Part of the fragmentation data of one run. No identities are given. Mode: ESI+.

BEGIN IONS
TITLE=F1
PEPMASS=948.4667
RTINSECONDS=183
88.0379 5
129.1019 7
133.0624 10
143.1188 8
187.0723 7
189.0888 5
199.0743 5
217.0803 5
227.0671 49
228.0689 6
245.0790 27
258.1103 8
286.1006 7
286.1382 5
288.1206 25
289.1238 6
298.1069 5
301.1537 16
302.1529 6
304.1125 5
316.1155 100
317.1173 12
318.1217 7
357.1765 4
369.1421 8
387.1518 85
388.1536 12
486.2201 10
520.1876 6
622.0245 4
814.3818 5
943.4271 5
944.4229 5
948.4615 19
END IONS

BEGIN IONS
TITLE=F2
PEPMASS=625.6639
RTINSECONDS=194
331.9554 3
393.9709 7
413.9764 4
415.9719 2
455.9874 5
475.9945 5
477.9912 8
478.9913 3
540.0072 17
541.0117 8
558.0179 7
559.0202 2
622.0307 100
623.0333 83
624.0352 15
END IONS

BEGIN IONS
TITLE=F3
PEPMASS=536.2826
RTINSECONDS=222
70.0666 5
104.0527 23
120.0804 80
121.0840 6
129.1025 11
130.0844 8
132.0795 14
147.1127 10
158.1001 6
171.1156 15
181.0982 10
199.1077 11
203.1188 9
206.0993 57
207.1120 16
208.0954 5
230.1534 8
233.1651 19
235.1028 8
248.1622 28
251.1220 100
252.1251 19
261.1616 10
279.1118 9
282.1463 12
300.1570 6
330.1834 10
331.1981 10
348.1965 8
349.2114 22
359.1918 7
402.2346 5
428.2503 11
446.2622 64
447.2663 13
448.2759 5
END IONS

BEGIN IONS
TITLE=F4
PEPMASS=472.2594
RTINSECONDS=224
89.0601 4
144.0751 5
447.7360 3
469.2479 14
469.7523 12
472.2603 100
END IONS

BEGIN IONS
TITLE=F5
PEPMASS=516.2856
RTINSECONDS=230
110.0723 3
144.0787 4
173.1302 3
513.2769 11
513.7781 9
514.2809 4
516.2855 100
END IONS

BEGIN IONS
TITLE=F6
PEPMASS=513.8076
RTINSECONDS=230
133.0875 100
END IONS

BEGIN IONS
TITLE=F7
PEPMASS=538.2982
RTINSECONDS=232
177.1119 3
535.2894 9
535.7864 3
538.2977 100
END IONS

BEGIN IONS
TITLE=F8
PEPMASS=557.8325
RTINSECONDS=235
89.0600 38
133.0871 100
177.1122 82
221.1419 43
535.2910 49
END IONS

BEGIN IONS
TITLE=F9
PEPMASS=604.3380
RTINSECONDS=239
89.0587 2
129.1022 2
133.0860 3
144.0801 4
177.1109 3
601.3246 6
601.8293 6
602.3365 2
604.3375 100
END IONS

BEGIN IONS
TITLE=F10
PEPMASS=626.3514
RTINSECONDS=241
476.9984 2
478.9868 4
540.0034 3
541.0109 10
559.0194 5
622.0331 5
623.0339 100
624.0348 29
626.3502 44
END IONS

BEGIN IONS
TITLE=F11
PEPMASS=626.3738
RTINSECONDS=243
89.0599 3
133.0864 2
476.9992 2
478.9980 3
540.0058 3
541.0093 10
559.0223 3
622.0305 5
623.0340 100
624.0347 30
END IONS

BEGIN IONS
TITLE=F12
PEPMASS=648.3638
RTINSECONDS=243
89.0596 4
110.0690 4
120.0812 3
129.1036 8
133.0835 5
136.0754 3
144.0744 3
177.1107 3
209.0977 2
260.1043 3
622.0149 3
645.3599 7
645.8472 6
646.3644 3
648.3629 100
END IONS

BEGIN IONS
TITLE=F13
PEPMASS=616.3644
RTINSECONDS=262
80.0570 8
89.0610 35
102.0677 14
117.0908 8
124.0810 35
133.0851 68
144.0756 17
146.0942 17
166.0922 9
177.1121 25
188.1046 10
199.1239 9
204.9755 7
221.1405 8
291.9352 8
305.1537 8
329.9566 14
331.9523 12
351.9600 9
353.9510 8
393.9711 20
413.9739 16
415.9753 14
455.9885 21
476.0004 22
477.9887 28
481.2701 9
540.0087 100
558.0166 34
569.3104 7
614.0043 10
614.0413 9
614.3461 8
614.6746 9
END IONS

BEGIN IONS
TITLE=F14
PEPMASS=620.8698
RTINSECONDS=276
89.0603 8
102.0683 8
124.0809 7
133.0860 16
146.0942 3
177.1133 5
269.9360 4
287.9483 3
289.9447 6
290.9278 3
291.9418 4
309.9534 3
329.9578 4
331.9551 11
333.9508 3
351.9579 6
353.9582 5
371.9694 3
373.9629 4
391.9767 3
393.9715 18
395.9688 3
413.9784 13
415.9734 13
455.9892 18
457.9842 6
475.9945 23
477.9911 37
478.9936 5
494.0058 3
496.0038 3
540.0065 100
541.0092 12
558.0178 37
559.0187 5
602.0208 3
END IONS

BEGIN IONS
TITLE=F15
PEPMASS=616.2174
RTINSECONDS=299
73.0299 30
80.0553 44
89.0623 83
102.0685 62
124.0805 52
133.0854 100
144.0749 36
146.0939 22
155.0989 20
166.0901 22
177.1119 66
289.9445 16
290.9307 22
393.9666 23
455.9845 15
475.9953 22
477.9892 35
493.9984 15
540.0076 100
558.0191 43
END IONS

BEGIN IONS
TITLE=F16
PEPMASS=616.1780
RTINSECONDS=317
102.0698 2
415.9709 2
475.9968 3
477.9845 4
498.1487 2
540.0092 9
555.1702 3
557.1674 39
558.0206 4
558.1732 13
559.1688 3
614.1879 5
616.1786 100
END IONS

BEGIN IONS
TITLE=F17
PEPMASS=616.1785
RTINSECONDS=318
133.0896 1
331.9539 2
393.9734 2
413.9803 3
415.9755 2
455.9895 3
475.9922 2
477.9889 4
498.1480 1
499.1555 1
540.0067 9
543.1602 2
555.1733 3
557.1656 30
558.0173 5
558.1671 12
559.1636 3
614.1860 4
616.1798 100
END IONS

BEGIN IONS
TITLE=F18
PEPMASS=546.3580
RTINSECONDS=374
104.1072 19
125.0006 7
146.9827 26
184.0743 100
185.0747 5
258.1115 6
339.2928 19
340.2947 6
363.2906 5
459.2483 4
485.2698 17
486.2717 3
528.3449 3
544.3374 9
546.3596 29
END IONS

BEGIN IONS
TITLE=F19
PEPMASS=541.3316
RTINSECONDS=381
86.0994 2
104.1077 40
146.9829 16
184.0716 4
240.0994 4
339.2225 3
339.2936 16
340.2996 4
475.2116 5
485.2655 100
486.2676 18
501.2334 2
504.2783 3
504.3470 11
505.3532 4
541.3335 4
END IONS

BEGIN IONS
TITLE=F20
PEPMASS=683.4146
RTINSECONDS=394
89.0604 4
121.0654 3
133.0876 5
144.0779 3
165.0910 3
166.0897 2
177.1123 5
232.1295 2
247.2052 5
291.2321 4
451.2280 3
622.0215 2
680.4073 6
680.9019 5
683.4113 100
END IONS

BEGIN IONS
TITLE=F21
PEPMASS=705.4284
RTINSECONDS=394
89.0604 4
133.0859 8
144.0744 4
165.0913 3
177.1136 6
221.1557 3
247.2074 7
495.2548 3
644.0087 10
705.4236 100
END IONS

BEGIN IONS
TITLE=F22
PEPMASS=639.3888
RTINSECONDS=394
133.0869 5
144.0805 3
247.2018 4
291.2339 3
407.1973 3
451.2328 3
636.3699 6
636.8746 5
637.3694 3
639.3829 100
END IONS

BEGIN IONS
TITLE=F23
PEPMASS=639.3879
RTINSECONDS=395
89.0587 4
102.0683 6
121.0642 5
133.0871 5
165.0896 5
177.1088 3
247.2091 7
407.2053 3
636.3757 10
636.8856 5
639.3851 100
END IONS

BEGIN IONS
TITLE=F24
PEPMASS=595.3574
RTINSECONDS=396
89.0597 6
291.2341 8
592.3536 8
592.8553 6
593.3554 6
595.3586 100
END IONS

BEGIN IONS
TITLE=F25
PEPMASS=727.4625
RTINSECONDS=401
727.4634 100
END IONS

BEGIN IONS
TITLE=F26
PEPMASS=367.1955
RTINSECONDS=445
141.0232 5
209.0496 5
227.0589 11
267.0874 5
367.1978 100
END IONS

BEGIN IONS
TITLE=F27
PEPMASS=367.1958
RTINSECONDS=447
123.0131 5
151.0073 5
187.0274 7
215.0589 3
227.0633 3
255.0909 3
267.0906 5
367.1967 100
END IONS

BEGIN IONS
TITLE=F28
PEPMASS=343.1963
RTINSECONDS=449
71.9526 3
105.0008 3
123.0093 2
128.9859 3
165.0263 3
169.0177 3
171.0313 3
183.0349 4
189.0430 2
201.0443 3
202.0537 2
211.0603 2
211.1006 3
229.0729 2
241.0770 4
263.0978 3
343.1955 100
END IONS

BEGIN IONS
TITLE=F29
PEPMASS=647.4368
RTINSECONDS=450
343.1957 100
344.1998 21
345.2022 4
361.2062 43
362.2104 10
END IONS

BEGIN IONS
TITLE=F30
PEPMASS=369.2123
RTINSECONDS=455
369.2117 100
END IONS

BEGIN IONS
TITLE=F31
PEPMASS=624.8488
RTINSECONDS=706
90.9771 4
158.9648 10
216.9229 12
226.9534 14
331.9550 2
393.9729 3
413.9787 2
455.9905 3
475.9968 5
477.9941 4
540.0115 13
541.0198 3
558.0101 4
622.0309 100
623.0382 13
END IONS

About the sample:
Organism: Homo sapiens
MS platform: impact
Material: intestinal biopsy
Clinical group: inflammatory bowel disease
